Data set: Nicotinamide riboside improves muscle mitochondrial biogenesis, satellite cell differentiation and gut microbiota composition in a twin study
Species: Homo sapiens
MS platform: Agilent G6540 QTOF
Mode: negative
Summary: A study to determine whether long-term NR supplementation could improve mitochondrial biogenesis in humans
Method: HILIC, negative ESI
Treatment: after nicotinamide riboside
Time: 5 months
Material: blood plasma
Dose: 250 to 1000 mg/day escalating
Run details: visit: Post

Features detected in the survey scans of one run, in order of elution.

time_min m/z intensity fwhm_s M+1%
2.30 532.998 1.2e3 20 -
2.30 611.004 1.0e3 8 -
2.30 288.990 9.8e2 6 -
2.31 318.984 1.4e3 6 -
2.31 518.994 1.3e3 9 -
2.31 556.994 1.2e3 11 -
2.31 396.992 1.2e3 12 -
2.31 500.990 1.1e3 8 -
2.31 422.993 1.0e3 6 -
2.31 496.992 1.0e3 26 -
2.31 332.997 1.0e3 14 -
2.32 262.993 1.2e3 34 -
2.32 366.993 1.0e3 12 -
2.32 463.001 1.0e3 9 -
2.33 498.996 1.5e3 12 -
2.33 384.992 1.4e3 55 -
2.33 420.990 1.3e3 8 -
2.33 460.996 1.2e3 10 -
2.33 354.989 1.1e3 4 -
2.33 733.003 9.7e2 48 -
2.34 502.996 1.5e3 47 -
2.34 370.995 1.2e3 15 -
2.34 372.989 1.2e3 6 -
2.34 530.998 1.2e3 38 -
2.34 620.996 1.1e3 56 -
2.34 316.989 1.0e3 10 -
2.34 831.002 1.0e3 48 -
2.35 638.994 1.2e3 4 -
2.35 612.999 1.1e3 36 -
2.35 584.994 1.1e3 18 -
2.35 622.991 1.1e3 9 -
2.36 322.996 1.1e3 6 -
2.37 368.988 1.2e3 10 -
2.37 470.989 1.2e3 4 -
2.37 183.016 1.2e3 4 -
2.37 715.009 1.1e3 5 -
2.37 542.995 1.0e3 24 -
2.37 741.003 9.9e2 10 -
2.37 739.001 9.4e2 4 -
2.38 258.999 1.2e3 29 -
2.38 250.994 1.2e3 18 -
2.38 644.996 1.1e3 33 -
2.38 579.001 9.9e2 12 -
2.38 803.002 9.3e2 47 -
2.38 537.004 9.2e2 4 48
2.39 458.990 1.5e3 29 -
2.39 402.995 1.4e3 67 -
2.39 526.991 1.2e3 7 -
2.39 420.997 1.2e3 4 -
2.39 292.987 1.1e3 14 -
2.39 599.003 1.1e3 7 -
2.39 593.000 9.5e2 19 -
2.40 568.997 1.1e3 36 -
2.40 697.000 1.1e3 48 -
2.40 398.999 1.0e3 6 -
2.40 544.992 9.7e2 10 -
2.40 879.002 9.3e2 50 -
2.41 647.004 1.2e3 8 -
2.41 436.995 1.1e3 4 -
2.41 594.999 1.1e3 16 -
2.41 306.997 1.0e3 7 -
2.41 775.005 9.9e2 66 -
2.41 677.009 9.7e2 5 -
2.41 754.993 9.7e2 12 -
2.41 591.001 9.3e2 6 -
2.41 751.010 9.2e2 7 -
2.42 440.992 1.4e3 5 -
2.42 614.998 1.3e3 65 -
2.42 628.995 1.1e3 11 -
2.42 370.992 1.1e3 7 -
2.43 658.997 1.4e3 49 -
2.43 809.005 9.4e2 30 -
2.44 344.986 1.4e3 18 -
2.44 587.001 1.2e3 26 -
2.44 550.995 1.2e3 28 -
2.44 545.000 1.1e3 21 -
2.44 424.988 1.1e3 6 -
2.44 624.998 1.1e3 21 -
2.44 661.007 9.9e2 6 -
2.45 360.994 1.0e3 7 -
2.46 464.998 1.4e3 44 -
2.46 626.996 9.4e2 13 -
2.47 540.999 1.2e3 3 -
2.47 639.002 1.1e3 31 -
2.47 507.001 1.0e3 9 -
2.48 731.002 1.3e3 32 -
2.48 408.990 1.3e3 7 -
2.48 514.998 1.3e3 35 -
2.48 418.990 1.2e3 7 -
2.48 426.993 1.2e3 11 -
2.48 284.996 1.1e3 27 -
2.48 348.998 1.0e3 5 -
2.48 256.989 9.8e2 15 -
2.49 201.035 1.4e3 4 -
2.49 482.996 1.4e3 59 -
2.49 520.995 1.4e3 33 -
2.49 524.998 1.3e3 9 -
2.49 488.993 1.3e3 7 -
2.49 476.993 1.2e3 30 -
2.49 673.002 1.2e3 18 -
2.49 632.999 1.1e3 29 -
2.49 456.999 1.1e3 7 -
2.49 767.005 1.0e3 31 -
2.49 698.999 1.0e3 43 -
2.49 813.003 9.6e2 4 -
2.50 342.989 1.3e3 31 -
2.50 508.993 1.2e3 57 -
2.50 516.996 1.2e3 14 -
2.50 404.992 1.1e3 8 -
2.50 623.005 1.1e3 6 -
2.50 366.991 1.1e3 4 -
2.50 642.998 1.1e3 26 -
2.50 576.998 1.0e3 57 -
2.50 332.995 1.0e3 18 -
2.50 588.994 9.2e2 5 -
2.51 382.997 1.4e3 44 -
2.51 650.999 1.3e3 21 -
2.51 416.998 1.3e3 21 -
2.51 378.997 1.2e3 28 -
2.51 438.994 1.2e3 21 -
2.51 721.003 1.2e3 74 -
2.51 394.988 1.2e3 20 -
2.51 470.996 1.2e3 55 -
2.51 388.998 1.2e3 6 -
2.51 414.995 1.2e3 23 -
2.51 460.990 1.1e3 12 -
2.51 254.989 1.1e3 25 -
2.51 704.998 1.1e3 24 -
2.51 316.993 1.0e3 4 -
2.51 559.002 1.0e3 9 -
2.51 629.002 9.9e2 7 -
2.51 601.003 9.6e2 13 -
2.51 807.005 9.5e2 34 -
2.52 548.997 1.5e3 34 -
2.52 582.998 1.2e3 30 -
2.52 885.551 1.2e3 4 -
2.52 346.992 1.2e3 20 -
2.52 725.000 1.2e3 43 -
2.52 688.997 1.1e3 60 -
2.52 446.995 1.0e3 19 -
2.52 610.996 1.0e3 15 -
2.52 322.991 1.0e3 11 -
2.52 727.002 9.9e2 55 -
2.52 783.005 9.8e2 10 -
2.52 723.001 9.5e2 12 -
2.53 418.996 1.4e3 7 -
2.53 564.998 1.4e3 62 -
2.53 286.990 1.4e3 28 -
2.53 466.995 1.3e3 88 -
2.53 436.998 1.3e3 15 -
2.53 400.994 1.3e3 43 -
2.53 318.985 1.2e3 4 -
2.53 402.989 1.2e3 9 -
2.53 608.997 1.1e3 57 -
2.53 354.996 1.0e3 11 -
2.53 777.004 1.0e3 31 -
2.53 260.999 9.9e2 5 -
2.53 352.995 9.8e2 5 -
2.53 843.006 9.6e2 8 -
2.54 526.997 1.3e3 36 -
2.54 412.991 1.3e3 51 -
2.54 554.999 1.2e3 23 -
2.54 430.994 1.2e3 18 -
2.54 420.999 1.2e3 7 -
2.54 536.999 1.2e3 21 -
2.54 298.994 1.2e3 68 -
2.54 422.998 1.1e3 10 -
2.54 462.998 1.1e3 13 -
2.54 684.998 1.1e3 42 -
2.54 370.998 1.0e3 4 -
2.54 691.000 1.0e3 20 -
2.54 702.996 9.9e2 13 -
2.54 719.001 9.6e2 53 -
2.54 675.002 9.5e2 26 -
2.54 556.997 9.5e2 14 -
2.55 534.990 1.2e3 4 -
2.55 306.999 1.2e3 12 -
2.55 512.998 1.2e3 64 -
2.55 478.993 1.0e3 29 -
2.55 448.994 1.0e3 26 -
2.55 632.990 9.9e2 6 -
2.55 765.005 9.8e2 25 -
2.56 410.991 1.1e3 32 -
2.56 579.000 1.1e3 39 -
2.56 630.999 1.1e3 31 -
2.56 248.962 1.1e3 17 -
2.56 645.009 1.0e3 7 -
2.56 404.998 1.0e3 31 -
2.57 480.997 1.4e3 35 -
2.57 455.000 1.2e3 18 -
2.57 392.989 1.2e3 20 -
2.57 707.002 9.5e2 15 -
2.57 739.003 9.1e2 7 -
2.59 388.992 1.2e3 10 -
2.59 378.992 1.1e3 12 -
2.59 580.998 1.1e3 14 -
2.59 634.997 1.1e3 42 -
2.59 791.003 1.0e3 23 -
2.60 340.998 1.4e3 23 -
2.60 716.999 1.1e3 82 -
2.60 443.000 9.5e2 5 -
2.60 877.010 9.4e2 19 -
2.61 494.994 1.1e3 34 -
2.62 392.986 1.4e3 2 -
2.62 531.003 1.4e3 4 -
2.62 426.988 1.2e3 17 -
2.62 1033.991 1.2e3 59 -
2.62 398.997 1.1e3 15 -
2.62 660.999 1.0e3 53 -
2.62 349.000 9.7e2 5 -
2.62 558.988 9.4e2 3 -
2.63 468.994 1.3e3 61 -
2.63 556.995 1.1e3 32 -
2.63 320.994 1.1e3 13 -
2.63 532.992 1.1e3 7 -
2.63 354.996 9.4e2 7 -
2.64 450.991 1.4e3 7 -
2.64 524.994 1.3e3 32 -
2.64 544.990 1.1e3 4 -
2.64 334.989 1.1e3 15 -
2.64 534.999 1.1e3 7 -
2.64 570.997 1.0e3 34 -
2.64 588.995 1.0e3 17 -
2.64 607.003 1.0e3 5 -
2.64 805.003 9.6e2 48 -
2.64 827.002 9.4e2 15 -
2.64 923.005 9.3e2 20 -
2.65 286.994 1.2e3 6 -
2.65 637.000 1.2e3 28 -
2.65 516.998 1.1e3 6 -
2.65 670.999 1.0e3 29 -
2.65 633.003 9.6e2 6 -
2.66 380.996 1.4e3 39 -
2.66 492.997 1.2e3 46 -
2.66 280.988 1.1e3 7 -
2.66 751.003 1.0e3 27 -
2.66 394.992 9.9e2 6 -
2.67 342.029 1.4e3 13 -
2.67 547.000 1.0e3 9 -
2.67 709.004 9.9e2 22 -
2.68 372.996 1.4e3 61 -
2.68 510.999 1.1e3 9 -
2.68 597.003 1.1e3 20 -
2.68 665.000 9.5e2 10 -
2.69 442.994 1.3e3 35 -
2.69 602.994 1.1e3 28 -
2.69 691.004 9.4e2 21 -
2.70 296.998 1.2e3 15 -
2.70 420.993 1.1e3 24 -
2.70 592.993 1.1e3 14 -
2.70 366.993 1.1e3 15 -
2.71 530.994 1.2e3 10 -
2.71 544.997 1.1e3 6 -
2.71 561.009 9.9e2 4 -
2.71 707.007 9.6e2 4 -
2.71 769.002 9.5e2 21 -
2.71 316.989 9.2e2 13 -
2.72 396.995 1.2e3 26 -
2.72 581.003 1.2e3 13 -
2.72 693.000 1.1e3 18 -
2.73 682.995 1.1e3 6 -
2.73 578.994 9.3e2 4 -
2.74 468.997 1.3e3 4 -
2.74 432.995 1.3e3 20 -
2.74 677.001 1.2e3 12 -
2.74 667.001 1.1e3 24 -
2.74 613.005 1.1e3 7 -
2.74 460.997 1.0e3 15 -
2.74 809.006 1.0e3 15 -
2.74 711.002 1.0e3 31 -
2.74 737.002 9.9e2 54 -
2.75 538.995 1.4e3 42 -
2.75 490.997 1.4e3 21 -
2.75 462.992 1.1e3 31 -
2.75 392.987 1.1e3 15 -
2.75 404.994 9.9e2 5 -
2.76 248.961 1.1e3 6 -
2.76 695.002 1.1e3 27 -
2.76 522.999 1.0e3 5 -
2.76 563.001 1.0e3 24 -
2.76 761.000 1.0e3 13 -
2.76 379.001 1.0e3 10 -
2.76 627.005 9.9e2 2 -
2.77 498.995 1.4e3 15 -
2.77 560.998 1.2e3 20 -
2.77 612.998 1.1e3 35 -
2.77 180.989 1.0e3 20 -
2.77 867.002 9.5e2 32 -
2.78 619.000 1.4e3 66 -
2.78 698.993 1.2e3 15 -
2.78 584.996 1.2e3 36 -
2.78 630.998 1.1e3 40 -
2.78 756.996 1.1e3 6 -
2.78 875.002 9.9e2 43 -
2.78 226.991 9.7e2 9 -
2.78 431.002 9.7e2 7 -
2.78 470.992 9.3e2 7 -
2.78 731.000 9.2e2 23 -
2.78 847.003 9.2e2 12 -
2.79 488.994 1.4e3 22 -
2.79 573.000 1.4e3 8 -
2.79 336.991 1.1e3 9 -
2.79 520.999 1.0e3 4 -
2.79 192.991 9.1e2 19 -
2.80 652.998 1.2e3 39 -
2.80 446.996 1.1e3 17 -
2.80 723.002 1.1e3 34 -
2.80 292.990 1.1e3 9 -
2.80 779.006 1.0e3 17 -
2.80 672.998 9.1e2 24 -
2.81 558.996 1.4e3 31 34
2.81 504.994 1.3e3 17 -
2.81 502.995 1.3e3 15 -
2.81 378.993 1.1e3 5 -
2.81 608.999 1.0e3 26 -
2.81 569.005 9.7e2 7 -
2.81 302.991 9.2e2 9 -
2.82 324.992 1.5e3 32 -
2.82 362.994 1.2e3 4 -
2.82 248.963 1.2e3 6 -
2.82 714.999 1.2e3 70 -
2.82 322.995 1.1e3 14 -
2.82 428.995 1.1e3 12 -
2.82 562.994 1.1e3 9 -
2.82 468.992 1.1e3 13 -
2.82 754.999 1.0e3 20 -
2.82 316.993 9.9e2 7 -
2.82 819.002 9.2e2 33 -
2.83 452.994 1.4e3 32 -
2.83 662.999 1.1e3 12 -
2.83 580.995 1.1e3 5 -
2.83 396.989 9.8e2 7 -
2.83 430.995 9.5e2 6 -
2.84 422.996 1.3e3 9 -
2.84 555.000 1.3e3 5 -
2.84 482.998 1.2e3 9 -
2.84 615.003 1.1e3 24 -
2.84 624.998 1.0e3 36 -
2.84 570.992 1.0e3 10 -
2.84 274.993 9.9e2 30 -
2.84 718.990 9.7e2 6 -
2.84 692.995 9.6e2 10 -
2.84 278.989 9.6e2 15 -
2.85 404.999 1.2e3 6 -
2.85 256.989 1.0e3 15 -
2.85 632.992 9.7e2 2 -
2.85 821.007 9.2e2 7 -
2.86 522.995 1.4e3 10 -
2.86 438.996 1.2e3 21 -
2.86 423.002 1.2e3 9 -
2.86 657.001 1.1e3 42 -
2.86 682.994 9.8e2 6 -
2.87 572.994 1.2e3 11 -
2.87 306.994 1.2e3 21 -
2.87 454.999 1.1e3 12 -
2.87 636.994 1.1e3 11 -
2.87 492.995 1.0e3 26 -
2.87 763.005 1.0e3 29 -
2.87 288.995 9.8e2 24 -
2.88 338.992 1.5e3 21 -
2.88 344.984 1.3e3 9 -
2.88 476.995 1.2e3 13 -
2.88 262.993 1.2e3 20 -
2.88 520.993 1.1e3 18 -
2.88 444.992 1.1e3 8 -
2.88 240.992 1.1e3 6 -
2.88 678.998 1.0e3 24 -
2.88 414.996 1.0e3 20 -
2.88 332.997 9.9e2 15 -
2.88 428.991 9.7e2 18 -
2.88 212.996 9.3e2 7 -
2.89 450.995 1.3e3 13 -
2.89 499.001 1.1e3 15 -
2.89 632.997 1.0e3 20 -
2.89 330.990 1.0e3 18 -
2.89 781.003 1.0e3 13 -
2.90 646.999 1.2e3 43 -
2.90 542.996 1.1e3 31 -
2.90 516.996 1.1e3 27 -
2.90 530.998 1.1e3 24 -
2.90 460.994 1.0e3 6 -
2.90 741.004 9.5e2 17 -
2.91 376.986 1.5e3 8 -
2.91 248.960 1.0e3 7 -
2.91 852.990 1.0e3 9 -
2.92 416.998 1.3e3 10 -
2.92 574.997 1.3e3 34 -
2.92 426.992 1.0e3 15 -
2.92 354.991 9.7e2 13 -
2.93 296.997 1.1e3 10 -
2.93 749.002 1.1e3 47 -
2.93 312.991 9.5e2 24 -
2.94 506.992 1.4e3 32 -
2.94 587.002 1.3e3 7 -
2.94 580.996 1.2e3 13 -
2.95 496.999 1.1e3 26 -
2.95 292.987 1.1e3 18 -
2.95 514.992 1.1e3 14 -
2.95 663.000 9.8e2 17 -
2.96 522.997 1.2e3 16 -
